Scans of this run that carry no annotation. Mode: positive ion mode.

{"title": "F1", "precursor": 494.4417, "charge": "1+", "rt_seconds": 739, "MZ": [74.097, 303.327, 358.150, 57.071, 381.895], "rel": [10000, 1196, 1168, 1109, 553]}

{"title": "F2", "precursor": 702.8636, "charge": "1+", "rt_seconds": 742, "MZ": [226.952, 90.977, 158.964, 303.330, 129.988, 226.928, 231.292, 120.987, 141.034, 368.443, 435.180, 66.013], "rel": [10000, 6841, 5322, 1263, 740, 655, 598, 544, 541, 506, 505, 492]}

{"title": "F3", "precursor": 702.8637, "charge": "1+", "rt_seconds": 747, "MZ": [226.951, 90.977, 158.964, 217.804, 217.831, 129.987, 303.312, 362.928, 303.347, 69.925, 302.163, 550.836, 96.911, 115.987], "rel": [10000, 6392, 5566, 1631, 1144, 789, 577, 525, 509, 491, 475, 417, 408, 370]}

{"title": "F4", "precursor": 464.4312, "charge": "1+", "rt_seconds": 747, "MZ": [74.097, 357.149, 57.071, 445.362, 102.881, 64.978, 102.950, 101.062], "rel": [10000, 1193, 894, 712, 602, 601, 541, 526]}

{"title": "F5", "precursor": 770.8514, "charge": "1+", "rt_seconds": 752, "MZ": [226.951, 158.964, 90.977, 303.332, 129.988, 362.928, 226.928, 294.941, 136.922, 502.537, 267.781], "rel": [10000, 5625, 5225, 920, 871, 739, 689, 662, 606, 566, 541]}

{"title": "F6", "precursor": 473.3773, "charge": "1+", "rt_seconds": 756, "MZ": [74.097, 357.147, 303.320, 153.998, 152.999, 224.809], "rel": [10000, 819, 807, 473, 459, 450]}

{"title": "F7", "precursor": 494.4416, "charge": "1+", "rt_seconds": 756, "MZ": [74.097, 217.018, 358.150, 303.328, 57.071, 433.870, 192.141], "rel": [10000, 4495, 1647, 1149, 764, 571, 536]}

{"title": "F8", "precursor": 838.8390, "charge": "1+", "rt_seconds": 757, "MZ": [226.952, 158.964, 90.977, 362.927, 74.097, 303.322, 129.988, 430.917, 248.855, 73.092, 97.050, 182.069], "rel": [10000, 4216, 3926, 2223, 1481, 1093, 663, 632, 540, 535, 496, 496]}

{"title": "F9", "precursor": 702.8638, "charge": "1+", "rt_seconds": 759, "MZ": [226.952, 90.977, 158.964, 129.988, 362.926, 303.332, 74.097, 239.286, 324.757, 202.790, 89.060], "rel": [10000, 6572, 5815, 410, 390, 384, 383, 355, 302, 298, 298]}

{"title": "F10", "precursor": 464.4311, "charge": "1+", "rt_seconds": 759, "MZ": [74.097, 357.147, 303.329, 57.071, 90.977, 429.731, 246.148, 420.109, 388.427], "rel": [10000, 1373, 1359, 1261, 719, 630, 627, 577, 529]}

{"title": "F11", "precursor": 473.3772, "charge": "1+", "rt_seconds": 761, "MZ": [74.097, 217.014, 303.339, 223.283, 90.976, 211.037, 323.147, 357.146, 73.072, 320.970], "rel": [10000, 3101, 604, 482, 453, 450, 449, 431, 417, 400]}

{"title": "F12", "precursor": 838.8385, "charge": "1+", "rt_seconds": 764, "MZ": [226.951, 158.964, 90.977, 362.925, 294.937, 74.097, 226.927, 303.321, 380.155, 194.171, 94.907], "rel": [10000, 5200, 4871, 1683, 1069, 919, 781, 779, 560, 500, 492]}

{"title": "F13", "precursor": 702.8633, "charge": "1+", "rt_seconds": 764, "MZ": [226.951, 90.977, 158.964, 129.987, 226.977, 362.927, 303.333, 89.060, 239.767, 59.064, 218.781, 68.092], "rel": [10000, 7515, 6499, 509, 448, 440, 358, 310, 303, 288, 280, 272]}

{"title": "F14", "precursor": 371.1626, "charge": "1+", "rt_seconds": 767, "MZ": [371.163, 217.760, 217.786, 74.097, 303.339, 353.727, 205.198, 121.017, 98.919], "rel": [10000, 1888, 1281, 769, 544, 427, 404, 367, 363]}

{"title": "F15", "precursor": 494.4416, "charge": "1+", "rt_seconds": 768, "MZ": [74.097, 358.150, 137.842, 133.027, 92.988, 169.852], "rel": [10000, 1289, 587, 529, 486, 449]}

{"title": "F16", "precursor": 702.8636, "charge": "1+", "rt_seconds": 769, "MZ": [226.951, 90.977, 158.964, 362.925, 226.977, 129.988, 80.948, 429.750, 208.250, 582.447, 58.984, 179.183], "rel": [10000, 6421, 5986, 621, 503, 428, 333, 293, 272, 256, 237, 234]}

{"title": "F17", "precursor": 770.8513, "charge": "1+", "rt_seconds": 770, "MZ": [226.951, 158.964, 90.977, 362.925, 129.988, 294.938, 243.841, 331.768, 222.279, 209.858], "rel": [10000, 6226, 5874, 1111, 745, 465, 395, 370, 325, 311]}

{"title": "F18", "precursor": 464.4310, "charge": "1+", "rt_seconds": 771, "MZ": [74.097, 357.148, 57.070, 79.096], "rel": [10000, 1266, 1008, 490]}

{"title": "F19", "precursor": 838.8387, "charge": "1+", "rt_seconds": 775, "MZ": [226.952, 158.964, 90.977, 362.926, 294.940, 129.988, 74.097, 333.916, 421.991, 820.113, 527.630, 175.173], "rel": [10000, 5723, 5342, 1921, 844, 811, 583, 549, 523, 513, 510, 504]}

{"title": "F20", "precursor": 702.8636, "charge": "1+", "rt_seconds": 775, "MZ": [226.951, 90.977, 158.964, 362.926, 303.310, 226.925, 174.785, 151.876, 416.965, 226.929], "rel": [10000, 7432, 5933, 565, 543, 297, 281, 268, 257, 162]}

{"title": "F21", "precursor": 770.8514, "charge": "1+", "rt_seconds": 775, "MZ": [226.952, 90.977, 158.964, 362.925, 226.977, 464.500, 153.139, 542.334, 606.629, 207.844], "rel": [10000, 6987, 6128, 1128, 468, 444, 380, 378, 372, 369]}

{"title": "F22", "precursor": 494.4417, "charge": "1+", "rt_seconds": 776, "MZ": [74.097, 358.151, 57.071, 303.336], "rel": [10000, 2030, 989, 780]}

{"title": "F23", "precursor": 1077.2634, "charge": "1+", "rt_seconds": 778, "MZ": [1077.262, 303.318, 928.205, 154.904, 216.090, 243.269], "rel": [10000, 709, 633, 569, 518, 500]}

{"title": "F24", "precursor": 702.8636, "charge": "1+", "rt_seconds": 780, "MZ": [226.951, 90.977, 158.964, 218.918, 362.925, 129.988, 226.977, 118.136, 294.938, 78.901, 88.107, 65.924], "rel": [10000, 6978, 6069, 919, 665, 519, 374, 219, 211, 204, 194, 185]}

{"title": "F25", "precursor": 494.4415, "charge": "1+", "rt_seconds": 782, "MZ": [74.097, 358.151, 223.884, 57.071, 432.289, 303.923, 305.065, 252.816], "rel": [10000, 1382, 1008, 837, 682, 649, 574, 572]}

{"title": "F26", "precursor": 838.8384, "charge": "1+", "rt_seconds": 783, "MZ": [226.951, 158.964, 90.977, 362.927, 294.937, 129.987, 256.911, 612.250, 169.193], "rel": [10000, 6436, 5288, 2590, 973, 532, 500, 497, 383]}

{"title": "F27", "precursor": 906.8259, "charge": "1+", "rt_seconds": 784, "MZ": [226.951, 158.964, 90.977, 362.927, 430.915, 216.924, 213.268, 523.569, 662.518, 552.546, 74.097], "rel": [10000, 5366, 5093, 2678, 837, 774, 629, 618, 604, 572, 552]}

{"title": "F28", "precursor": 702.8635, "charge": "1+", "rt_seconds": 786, "MZ": [226.952, 90.977, 158.964, 218.931, 362.925, 226.977, 294.939, 129.988, 303.320, 378.348, 145.983, 371.160, 89.060, 225.953], "rel": [10000, 6279, 5903, 1213, 596, 501, 428, 324, 294, 226, 224, 204, 203, 201]}

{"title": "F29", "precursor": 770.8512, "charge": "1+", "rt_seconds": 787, "MZ": [226.951, 90.977, 158.964, 362.924, 226.977, 294.936, 74.097, 337.163, 303.334, 73.061, 335.107], "rel": [10000, 6465, 5557, 1027, 556, 345, 338, 289, 284, 283, 261]}

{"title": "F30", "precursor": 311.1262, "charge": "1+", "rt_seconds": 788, "MZ": [142.939, 311.125, 218.160, 303.334, 149.084], "rel": [10000, 5254, 3359, 1041, 496]}

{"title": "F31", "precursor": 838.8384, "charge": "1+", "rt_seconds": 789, "MZ": [226.951, 158.964, 90.977, 362.926, 303.346, 627.699, 294.937, 680.698, 287.229, 124.965, 72.994], "rel": [10000, 4539, 3567, 1625, 786, 435, 390, 375, 336, 315, 293]}

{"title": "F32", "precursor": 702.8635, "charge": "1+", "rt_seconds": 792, "MZ": [226.951, 90.977, 158.964, 218.927, 129.988, 303.325, 294.937, 327.985, 161.877, 511.265, 482.241], "rel": [10000, 6602, 5762, 1120, 464, 292, 266, 220, 219, 215, 212]}

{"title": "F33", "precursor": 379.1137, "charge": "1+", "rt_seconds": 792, "MZ": [311.126, 142.939, 217.964, 90.977, 311.167, 352.153, 303.333, 106.951, 184.888, 83.981, 65.010], "rel": [10000, 7085, 1417, 666, 529, 476, 264, 252, 246, 209, 209]}

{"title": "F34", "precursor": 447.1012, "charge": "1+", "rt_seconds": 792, "MZ": [311.126, 142.939, 90.977, 352.150, 311.167, 184.889, 240.046], "rel": [10000, 3633, 1072, 447, 415, 236, 221]}

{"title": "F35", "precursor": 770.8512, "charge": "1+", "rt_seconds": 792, "MZ": [226.951, 158.964, 90.977, 362.925, 303.329, 294.939, 60.025, 55.062, 75.101], "rel": [10000, 5098, 5073, 1067, 861, 362, 277, 267, 262]}

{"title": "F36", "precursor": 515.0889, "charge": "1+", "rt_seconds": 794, "MZ": [311.126, 142.939, 90.977, 303.330, 379.114, 139.974, 352.149], "rel": [10000, 2532, 1116, 825, 669, 427, 412]}

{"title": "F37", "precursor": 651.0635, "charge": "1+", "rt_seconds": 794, "MZ": [311.126, 379.114, 142.938, 90.977, 158.964, 226.952, 352.153, 74.097, 81.988], "rel": [10000, 2622, 1779, 1699, 873, 646, 436, 427, 392]}

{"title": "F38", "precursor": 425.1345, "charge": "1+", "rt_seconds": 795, "MZ": [357.147, 216.952, 303.317, 74.097, 302.079], "rel": [10000, 5620, 1118, 679, 558]}

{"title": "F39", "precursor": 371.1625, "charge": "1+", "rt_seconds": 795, "MZ": [371.163, 311.126, 82.945, 142.939, 303.311, 313.127, 80.948, 329.212, 204.958, 72.056], "rel": [10000, 2283, 1996, 844, 651, 482, 400, 363, 330, 320]}

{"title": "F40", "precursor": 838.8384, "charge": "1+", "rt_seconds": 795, "MZ": [226.951, 158.964, 90.977, 218.001, 362.926, 217.976, 430.913, 303.342, 129.988, 332.756, 106.906, 249.931], "rel": [10000, 5308, 4778, 1448, 1365, 973, 851, 607, 486, 443, 429, 393]}

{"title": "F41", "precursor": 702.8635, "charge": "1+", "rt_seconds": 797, "MZ": [226.951, 90.977, 158.964, 218.921, 362.925, 129.987, 74.097, 372.382, 91.052], "rel": [10000, 6973, 6255, 1182, 575, 461, 434, 243, 228]}

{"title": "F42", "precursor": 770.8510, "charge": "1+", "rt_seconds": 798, "MZ": [226.951, 90.977, 158.964, 362.928, 74.097, 371.158, 197.186, 195.174, 143.057], "rel": [10000, 5889, 5869, 986, 385, 359, 307, 306, 300]}

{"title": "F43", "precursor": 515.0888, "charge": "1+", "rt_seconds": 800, "MZ": [311.126, 142.938, 217.753, 90.977, 379.114, 303.345, 352.153, 311.087, 303.313, 394.265], "rel": [10000, 3120, 2590, 1459, 640, 568, 567, 453, 378, 343]}

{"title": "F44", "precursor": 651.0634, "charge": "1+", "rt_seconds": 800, "MZ": [311.126, 379.114, 142.939, 90.977, 447.099, 158.964, 202.140, 122.030, 399.260, 147.951, 282.348, 57.930, 324.662], "rel": [10000, 2343, 2014, 1722, 761, 497, 456, 440, 411, 405, 388, 381, 370]}

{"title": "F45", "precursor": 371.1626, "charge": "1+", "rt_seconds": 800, "MZ": [371.163, 216.954, 82.945, 311.125, 142.938, 303.318, 303.351, 80.948, 184.206, 113.013, 118.149, 262.734], "rel": [10000, 3064, 2029, 1411, 822, 515, 423, 397, 307, 303, 290, 278]}

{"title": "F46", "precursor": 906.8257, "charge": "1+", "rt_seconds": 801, "MZ": [226.951, 158.964, 90.977, 362.925, 430.914, 74.097, 99.911, 191.106, 294.938, 439.335, 102.960], "rel": [10000, 3997, 3423, 1864, 931, 552, 537, 537, 531, 508, 450]}

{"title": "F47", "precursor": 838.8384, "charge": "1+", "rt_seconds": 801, "MZ": [226.951, 90.977, 158.964, 362.925, 303.310, 74.097, 294.942, 62.012], "rel": [10000, 4158, 3977, 1180, 476, 454, 422, 344]}

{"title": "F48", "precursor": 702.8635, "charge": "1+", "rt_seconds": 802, "MZ": [226.951, 90.977, 158.964, 362.927, 226.978, 74.097, 303.316, 129.987, 58.979, 73.921, 97.037, 108.845], "rel": [10000, 6655, 5591, 508, 465, 395, 372, 353, 237, 228, 226, 218]}

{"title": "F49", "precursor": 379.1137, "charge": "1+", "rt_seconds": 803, "MZ": [311.126, 142.939, 217.966, 352.151, 90.977, 106.950, 184.888, 311.161, 81.871], "rel": [10000, 5635, 1050, 509, 505, 210, 196, 167, 152]}

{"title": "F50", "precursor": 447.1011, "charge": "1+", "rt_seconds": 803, "MZ": [311.126, 142.939, 90.977, 352.154, 170.019], "rel": [10000, 3528, 1026, 318, 203]}

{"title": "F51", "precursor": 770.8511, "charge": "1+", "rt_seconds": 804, "MZ": [226.951, 90.977, 158.964, 362.926, 294.939, 371.168, 506.233, 129.988, 442.684, 80.879, 86.904], "rel": [10000, 6528, 5415, 837, 621, 393, 385, 375, 356, 287, 282]}

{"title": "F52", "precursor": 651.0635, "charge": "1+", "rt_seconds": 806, "MZ": [311.127, 217.814, 379.116, 90.977, 142.939, 158.964, 303.328, 226.951, 438.388, 105.894, 177.970, 373.752, 577.276], "rel": [10000, 3149, 2668, 2197, 1453, 855, 651, 483, 465, 461, 414, 414, 408]}

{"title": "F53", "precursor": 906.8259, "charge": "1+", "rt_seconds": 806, "MZ": [226.951, 158.964, 90.977, 362.926, 226.927, 430.915, 112.010, 129.988, 303.320, 515.419, 306.864, 156.139], "rel": [10000, 5034, 4741, 1974, 794, 737, 640, 612, 588, 584, 523, 519]}

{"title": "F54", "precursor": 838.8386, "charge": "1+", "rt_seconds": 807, "MZ": [226.951, 158.964, 90.977, 362.927, 226.927, 430.912, 303.332, 294.939, 272.849, 170.061, 328.335, 261.883, 180.882], "rel": [10000, 4880, 4448, 1792, 739, 678, 544, 429, 424, 404, 390, 389, 385]}

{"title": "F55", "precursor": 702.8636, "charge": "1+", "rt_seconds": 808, "MZ": [226.951, 90.977, 158.964, 362.926, 303.330, 226.977, 294.939, 74.097, 530.549, 430.911, 332.734, 89.060, 129.987, 82.873], "rel": [10000, 6089, 5864, 583, 567, 487, 280, 273, 257, 232, 215, 214, 210, 205]}

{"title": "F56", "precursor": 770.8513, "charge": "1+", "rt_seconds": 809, "MZ": [226.951, 158.964, 90.977, 217.863, 362.925, 294.940, 74.097, 226.977, 602.686, 171.803, 306.204, 72.050, 145.078], "rel": [10000, 5923, 5542, 1555, 917, 420, 347, 325, 285, 284, 282, 272, 260]}

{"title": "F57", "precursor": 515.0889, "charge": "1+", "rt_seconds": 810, "MZ": [311.127, 218.018, 142.938, 90.977, 303.336, 74.097, 379.112, 56.941, 359.784, 56.082], "rel": [10000, 3208, 2162, 941, 914, 713, 680, 522, 511, 436]}

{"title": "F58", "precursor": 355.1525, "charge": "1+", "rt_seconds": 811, "MZ": [355.152, 142.939, 90.977, 82.945, 217.007, 217.034, 158.964, 303.322, 80.948, 247.164, 196.997, 156.810, 100.099], "rel": [10000, 5840, 2325, 1976, 995, 810, 547, 415, 227, 213, 210, 204, 190]}

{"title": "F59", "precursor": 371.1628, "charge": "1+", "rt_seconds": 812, "MZ": [371.163, 216.954, 311.126, 82.945, 303.326, 142.939, 333.662, 166.991], "rel": [10000, 3047, 1187, 885, 703, 560, 328, 326]}

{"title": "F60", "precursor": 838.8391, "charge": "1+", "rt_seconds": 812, "MZ": [226.952, 90.977, 158.964, 362.926, 303.340, 430.913, 294.939, 115.074, 181.121, 314.351], "rel": [10000, 5522, 5137, 1830, 1020, 558, 453, 424, 377, 350]}

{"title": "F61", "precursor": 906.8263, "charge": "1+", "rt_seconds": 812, "MZ": [226.951, 158.964, 90.977, 362.923, 430.913, 89.899, 74.097, 431.183, 772.341, 305.858, 656.107, 217.251, 203.786], "rel": [10000, 5146, 5024, 2273, 726, 663, 622, 598, 521, 508, 505, 497, 474]}

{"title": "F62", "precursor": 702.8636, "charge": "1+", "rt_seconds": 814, "MZ": [226.951, 90.977, 158.964, 217.989, 362.926, 129.988, 226.977, 294.938, 74.097, 303.340, 617.695, 237.139, 502.863, 199.768], "rel": [10000, 7373, 6777, 1156, 497, 444, 402, 362, 291, 278, 245, 230, 224, 219]}

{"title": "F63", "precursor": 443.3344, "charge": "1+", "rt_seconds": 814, "MZ": [443.336, 303.338, 423.888, 57.048], "rel": [10000, 615, 402, 384]}

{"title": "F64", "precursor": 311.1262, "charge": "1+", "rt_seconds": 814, "MZ": [142.939, 311.126, 217.683, 303.331, 279.537, 59.738, 59.279, 123.506], "rel": [10000, 4565, 1055, 269, 159, 134, 130, 129]}

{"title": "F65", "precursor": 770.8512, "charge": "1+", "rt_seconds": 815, "MZ": [226.951, 90.977, 158.964, 362.926, 129.987, 554.953, 240.770, 194.873, 411.085, 482.898, 666.196, 349.933, 136.090, 64.951], "rel": [10000, 5146, 4644, 1113, 317, 264, 254, 254, 253, 252, 250, 245, 243, 222]}

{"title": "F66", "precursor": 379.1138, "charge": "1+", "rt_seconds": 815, "MZ": [311.126, 142.939, 217.957, 311.167, 303.341, 184.889, 90.977, 162.796, 174.223, 151.073, 303.988, 334.010, 167.130], "rel": [10000, 5591, 1882, 548, 379, 374, 371, 330, 312, 298, 292, 292, 278]}

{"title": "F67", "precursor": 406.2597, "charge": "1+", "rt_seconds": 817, "MZ": [74.097, 253.214, 57.070, 94.911], "rel": [10000, 3096, 1139, 502]}

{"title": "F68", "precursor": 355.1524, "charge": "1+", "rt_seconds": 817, "MZ": [355.152, 142.939, 82.945, 90.977, 218.763, 158.964, 80.918, 80.975, 313.825, 278.927], "rel": [10000, 5532, 2712, 2172, 859, 496, 203, 194, 186, 183]}

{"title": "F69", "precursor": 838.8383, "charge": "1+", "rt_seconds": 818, "MZ": [226.952, 158.964, 90.977, 362.927, 303.328, 74.097, 807.620, 724.627, 724.490, 430.915, 543.797, 89.108, 80.006], "rel": [10000, 5352, 3560, 1755, 564, 416, 389, 357, 345, 324, 315, 301, 292]}

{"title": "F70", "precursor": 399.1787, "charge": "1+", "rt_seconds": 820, "MZ": [399.179, 142.939, 319.222, 301.153, 164.131], "rel": [10000, 2632, 352, 168, 149]}

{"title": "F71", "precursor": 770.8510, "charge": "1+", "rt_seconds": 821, "MZ": [226.951, 158.964, 90.977, 362.926, 226.977, 74.097, 294.939, 429.958, 601.751, 150.922, 597.820, 654.480], "rel": [10000, 5640, 5396, 1002, 404, 317, 298, 255, 248, 245, 244, 243]}

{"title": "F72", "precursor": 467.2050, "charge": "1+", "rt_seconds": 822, "MZ": [467.205, 198.965, 355.080, 399.179, 311.091, 242.955, 62.982, 217.752, 303.331, 142.938, 399.126], "rel": [10000, 7627, 6460, 5000, 4172, 3887, 3162, 2832, 850, 655, 454]}

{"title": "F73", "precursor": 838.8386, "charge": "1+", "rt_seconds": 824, "MZ": [226.952, 158.964, 90.977, 362.928, 303.315, 226.927, 430.914, 303.349, 294.940, 467.203, 137.138], "rel": [10000, 5283, 4995, 1776, 825, 724, 670, 651, 598, 531, 366]}

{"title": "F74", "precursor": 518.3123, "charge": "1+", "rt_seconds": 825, "MZ": [202.962, 220.972, 74.097, 333.097, 129.988, 57.071, 163.206, 400.843, 325.670, 243.991], "rel": [10000, 9287, 3804, 2549, 1130, 835, 695, 668, 552, 530]}

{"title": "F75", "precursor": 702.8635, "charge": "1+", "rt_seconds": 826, "MZ": [226.951, 90.977, 158.964, 362.922, 303.343, 129.987, 226.990, 294.938, 147.964, 656.181, 535.160, 64.978], "rel": [10000, 7305, 5483, 507, 321, 243, 240, 220, 206, 201, 193, 186]}

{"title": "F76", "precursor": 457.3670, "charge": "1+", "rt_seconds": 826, "MZ": [74.097, 399.176, 184.889, 303.345, 192.070, 227.037, 338.143, 61.073, 56.895], "rel": [10000, 1942, 1622, 1339, 646, 556, 551, 530, 481]}

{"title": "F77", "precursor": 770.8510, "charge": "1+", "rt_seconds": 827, "MZ": [226.951, 90.977, 158.964, 362.925, 294.940, 322.258, 225.020, 688.875, 82.918, 249.901, 383.835], "rel": [10000, 6064, 5093, 887, 314, 308, 289, 287, 269, 263, 254]}

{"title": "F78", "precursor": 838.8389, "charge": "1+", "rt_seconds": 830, "MZ": [226.952, 158.964, 90.977, 362.926, 430.914, 226.928, 294.938, 74.097, 560.178, 408.479, 262.836, 236.892, 255.728], "rel": [10000, 5327, 5020, 2205, 768, 526, 421, 370, 368, 362, 322, 312, 296]}

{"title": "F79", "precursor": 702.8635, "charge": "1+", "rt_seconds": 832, "MZ": [226.951, 90.977, 158.964, 362.926, 226.977, 294.940, 89.060, 129.989, 303.339, 110.098, 138.092], "rel": [10000, 7222, 6226, 692, 383, 347, 334, 275, 246, 192, 176]}

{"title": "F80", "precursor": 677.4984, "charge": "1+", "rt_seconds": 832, "MZ": [74.097, 218.201, 218.227, 57.071, 303.342, 601.011, 245.029, 520.863, 519.997], "rel": [10000, 1527, 1002, 901, 476, 441, 418, 397, 382]}

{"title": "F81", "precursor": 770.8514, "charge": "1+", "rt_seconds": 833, "MZ": [226.951, 90.977, 158.964, 362.926, 294.939, 225.026, 299.266, 272.167, 357.152, 77.081, 467.999, 89.940], "rel": [10000, 6094, 5840, 809, 446, 340, 306, 245, 235, 234, 233, 220]}

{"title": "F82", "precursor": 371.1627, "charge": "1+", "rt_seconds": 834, "MZ": [371.163, 82.946, 67.033], "rel": [10000, 490, 474]}

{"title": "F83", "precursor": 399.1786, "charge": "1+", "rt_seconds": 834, "MZ": [399.179, 142.939, 221.919, 319.220, 303.336, 135.870, 358.153, 70.051], "rel": [10000, 2683, 673, 506, 400, 383, 353, 293]}

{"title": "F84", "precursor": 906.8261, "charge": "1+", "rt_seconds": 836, "MZ": [226.951, 158.964, 90.977, 362.927, 430.913, 303.316, 226.977, 294.939, 124.129, 100.883, 412.406, 84.955], "rel": [10000, 5015, 4099, 2338, 845, 760, 410, 410, 374, 370, 369, 320]}

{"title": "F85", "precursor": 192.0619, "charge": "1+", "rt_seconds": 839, "MZ": [128.020, 168.939, 146.030, 109.903, 113.964, 100.024, 110.009, 68.943, 151.035, 168.977, 82.014, 86.993, 145.924, 164.946], "rel": [10000, 3052, 2844, 2622, 1188, 1072, 959, 928, 893, 814, 802, 756, 655, 612]}

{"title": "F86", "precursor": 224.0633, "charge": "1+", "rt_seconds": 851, "MZ": [155.975, 177.957, 200.972, 156.983, 153.959, 159.945, 102.948, 137.964, 224.063, 114.948, 164.081, 132.958, 210.012, 142.966], "rel": [10000, 6216, 4612, 2222, 1876, 1520, 1313, 1311, 983, 770, 746, 712, 663, 607]}

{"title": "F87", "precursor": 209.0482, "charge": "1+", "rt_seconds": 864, "MZ": [209.048, 125.082, 207.033, 203.938, 193.018, 203.880, 185.928, 140.976, 57.071, 73.048], "rel": [10000, 4794, 2402, 2394, 1762, 1727, 1665, 1271, 1153, 1135]}

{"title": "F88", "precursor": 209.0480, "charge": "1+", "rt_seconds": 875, "MZ": [209.047, 203.939, 207.033, 155.974, 125.082, 192.981, 167.054, 111.067, 70.065, 194.996, 82.053, 53.958], "rel": [10000, 3459, 3309, 2705, 2668, 2095, 1717, 1509, 1415, 1391, 1368, 1242]}

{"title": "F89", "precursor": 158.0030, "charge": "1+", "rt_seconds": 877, "MZ": [125.003, 106.992, 97.008, 78.998, 63.003, 72.081, 148.019, 100.076, 113.060, 87.056, 129.979, 55.935, 152.998], "rel": [10000, 3916, 2886, 1606, 280, 261, 173, 152, 130, 127, 119, 116, 105]}

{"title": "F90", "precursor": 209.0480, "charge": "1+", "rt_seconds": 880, "MZ": [209.047, 155.975, 117.960, 185.927, 203.938, 193.015, 125.082, 207.034, 194.995, 203.880, 128.912, 111.067, 61.976, 96.937], "rel": [10000, 3201, 3169, 2193, 2139, 1980, 1907, 1873, 1856, 1709, 1641, 1615, 1399, 1394]}

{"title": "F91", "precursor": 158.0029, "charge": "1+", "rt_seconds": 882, "MZ": [125.003, 106.992, 97.008, 78.998, 63.003, 148.018, 72.081, 113.060, 100.076, 116.071], "rel": [10000, 4282, 2812, 1674, 367, 215, 147, 126, 115, 106]}

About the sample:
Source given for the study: environmental samples
Acquired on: Q Exactive
Study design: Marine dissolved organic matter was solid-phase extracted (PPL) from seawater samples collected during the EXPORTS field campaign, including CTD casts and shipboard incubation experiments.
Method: LC-MS/MS positive mode, Q Exactive
Material: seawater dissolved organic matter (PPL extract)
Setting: CTD cast seawater
Project: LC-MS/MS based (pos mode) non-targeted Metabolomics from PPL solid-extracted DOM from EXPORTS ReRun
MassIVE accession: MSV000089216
